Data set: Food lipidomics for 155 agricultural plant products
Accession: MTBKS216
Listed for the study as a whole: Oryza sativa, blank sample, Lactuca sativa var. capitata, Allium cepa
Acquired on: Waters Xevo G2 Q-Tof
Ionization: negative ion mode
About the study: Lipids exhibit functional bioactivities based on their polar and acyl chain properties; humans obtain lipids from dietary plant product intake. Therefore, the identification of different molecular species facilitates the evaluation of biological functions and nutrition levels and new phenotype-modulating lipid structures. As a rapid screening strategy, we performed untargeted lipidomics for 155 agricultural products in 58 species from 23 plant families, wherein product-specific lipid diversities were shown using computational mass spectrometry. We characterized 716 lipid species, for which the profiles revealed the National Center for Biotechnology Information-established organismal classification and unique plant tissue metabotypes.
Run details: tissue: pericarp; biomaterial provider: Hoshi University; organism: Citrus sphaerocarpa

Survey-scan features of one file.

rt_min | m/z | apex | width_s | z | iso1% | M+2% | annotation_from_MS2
0.07 | 180.841 | 6.8e2 | 2 | - | - | - |
0.13 | 219.845 | 6.9e2 | 3 | - | - | - |
0.22 | 178.842 | 2.6e3 | 11 | - | - | - |
0.22 | 176.841 | 1.3e3 | 9 | - | - | - |
0.25 | 579.171 | 6.6e4 | 7 | 1 | 28 | 8 |
0.25 | 623.168 | 1.2e4 | 7 | - | - | - |
0.25 | 367.067 | 1.0e4 | 5 | 1 | 27 | - |
0.25 | 341.107 | 7.4e3 | 5 | - | - | - |
0.25 | 755.241 | 3.4e3 | 7 | 1 | 37 | - |
0.25 | 113.023 | 2.9e3 | 5 | - | - | - |
0.25 | 725.223 | 2.7e3 | 7 | - | - | - |
0.25 | 681.171 | 2.6e3 | 7 | - | - | - |
0.25 | 337.056 | 2.5e3 | 9 | - | - | - |
0.25 | 403.161 | 2.4e3 | 5 | - | - | - |
0.25 | 101.024 | 2.0e3 | 5 | - | - | - |
0.25 | 467.120 | 1.6e3 | 9 | - | - | - |
0.25 | 1113.279 | 1.6e3 | 7 | - | - | - |
0.25 | 659.213 | 1.1e3 | 9 | - | - | - |
0.25 | 100.933 | 9.3e2 | 9 | - | - | - |
0.25 | 556.131 | 9.3e2 | 7 | - | - | - |
0.25 | 295.048 | 7.5e2 | 7 | - | - | - |
0.28 | 609.181 | 7.1e4 | 7 | 1 | 35 | - | Hesperidin, C28H34O15 [M-H]-
0.28 | 191.055 | 5.8e4 | 7 | 1 | 9 | - |
0.28 | 173.009 | 1.3e4 | 7 | - | - | - |
0.28 | 651.156 | 9.3e3 | 7 | - | - | - |
0.28 | 142.998 | 7.9e3 | 7 | - | - | - |
0.28 | 475.217 | 6.5e3 | 7 | - | - | - |
0.28 | 265.092 | 4.3e3 | 6 | - | - | - |
0.28 | 179.056 | 4.2e3 | 7 | - | - | - |
0.28 | 485.167 | 4.1e3 | 7 | - | - | - |
0.28 | 473.202 | 3.0e3 | 7 | - | - | - |
0.28 | 205.035 | 2.7e3 | 9 | - | - | - |
0.28 | 619.260 | 2.7e3 | 7 | - | - | - |
0.28 | 337.054 | 2.5e3 | 9 | - | - | - |
0.28 | 767.205 | 2.3e3 | 7 | - | - | - |
0.28 | 129.019 | 2.1e3 | 7 | - | - | - |
0.28 | 201.020 | 2.1e3 | 7 | - | - | - |
0.28 | 169.015 | 1.7e3 | 7 | - | - | - |
0.28 | 383.084 | 1.3e3 | 7 | - | - | - |
0.28 | 505.201 | 1.1e3 | 7 | - | - | - |
0.28 | 480.119 | 1.0e3 | 9 | - | - | - |
0.28 | 772.239 | 9.8e2 | 5 | - | - | - |
0.28 | 435.186 | 9.6e2 | 8 | - | - | - |
0.28 | 637.156 | 9.0e2 | 7 | - | - | - |
0.28 | 131.034 | 8.0e2 | 5 | - | - | - |
0.28 | 226.999 | 6.9e2 | 7 | - | - | - |
0.31 | 163.039 | 5.6e3 | 7 | - | - | - |
0.31 | 489.212 | 5.1e3 | 14 | 1 | 32 | 30 |
0.31 | 477.104 | 4.9e3 | 8 | 1 | 27 | - |
0.31 | 351.072 | 4.8e3 | 7 | 1 | 10 | - |
0.31 | 111.008 | 3.9e3 | 8 | - | - | - |
0.31 | 561.219 | 1.2e3 | 9 | - | - | - |
0.31 | 533.208 | 1.1e3 | 8 | - | - | - |
0.34 | 517.209 | 2.7e4 | 8 | 1 | 31 | 9 |
0.34 | 191.018 | 7.3e3 | 8 | 1 | 6 | - |
0.34 | 133.013 | 7.1e3 | 7 | 1 | 5 | - |
0.34 | 515.195 | 5.5e3 | 9 | 1 | 21 | - |
0.34 | 115.003 | 2.5e3 | 7 | - | - | - |
0.34 | 470.190 | 1.7e3 | 7 | - | - | - |
0.34 | 499.213 | 1.6e3 | 8 | - | - | - |
0.34 | 453.189 | 1.5e3 | 5 | - | - | - |
0.34 | 488.207 | 7.6e2 | 10 | - | - | - |
0.34 | 635.269 | 7.0e2 | 5 | - | - | - |
0.37 | 549.235 | 1.8e3 | 9 | - | - | - |
0.37 | 485.220 | 1.2e3 | 5 | - | - | - |
0.38 | 206.082 | 8.9e2 | 8 | - | - | - |
0.41 | 534.198 | 1.8e3 | 2 | 1 | 37 | - |
0.41 | 213.149 | 8.5e2 | 7 | - | - | - |
0.41 | 507.178 | 8.2e2 | 2 | - | - | - |
0.42 | 311.127 | 7.9e2 | 3 | - | - | - |
0.43 | 311.131 | 9.7e2 | 3 | - | - | - |
0.45 | 176.842 | 1.3e3 | 4 | - | - | - |
0.47 | 115.003 | 2.0e3 | 7 | - | - | - |
0.48 | 133.013 | 4.5e3 | 10 | - | - | - |
0.50 | 331.945 | 6.5e2 | 2 | - | - | - |
0.50 | 191.019 | 3.9e3 | 42 | 1 | 13 | - |
0.50 | 311.128 | 1.0e3 | 5 | - | - | - |
0.52 | 111.008 | 1.3e3 | 3 | - | - | - |
0.60 | 331.947 | 6.3e2 | 7 | - | - | - |
0.61 | 215.107 | 1.3e3 | 9 | - | - | - |
0.64 | 176.844 | 1.1e3 | 11 | - | - | - |
0.72 | 173.009 | 7.4e2 | 2 | - | - | - |
0.79 | 178.842 | 1.8e3 | 50 | - | - | - |
0.83 | 176.845 | 9.3e2 | 3 | - | - | - |
0.83 | 133.014 | 1.5e3 | 10 | - | - | - |
0.85 | 176.843 | 1.1e3 | 8 | - | - | - |
0.95 | 180.840 | 9.0e2 | 9 | - | - | - |
1.01 | 298.152 | 3.2e3 | 8 | - | - | - |
1.07 | 297.149 | 1.2e4 | 9 | - | - | - |
1.13 | 180.840 | 8.2e2 | 18 | - | - | - |
1.23 | 176.843 | 1.1e3 | 15 | - | - | - |
1.24 | 100.933 | 1.0e3 | 1 | - | - | - |
1.26 | 144.877 | 6.5e2 | 1 | - | - | - |
1.35 | 219.846 | 6.5e2 | 2 | - | - | - |
1.37 | 283.170 | 1.5e3 | 1 | - | - | - |
1.43 | 407.184 | 7.1e2 | 4 | - | - | - |
1.53 | 133.013 | 1.0e3 | 5 | - | - | - |
1.54 | 221.842 | 6.7e2 | 7 | - | - | - |
1.56 | 178.842 | 2.9e3 | 8 | - | - | - |
1.56 | 325.187 | 6.6e2 | 3 | - | - | - |
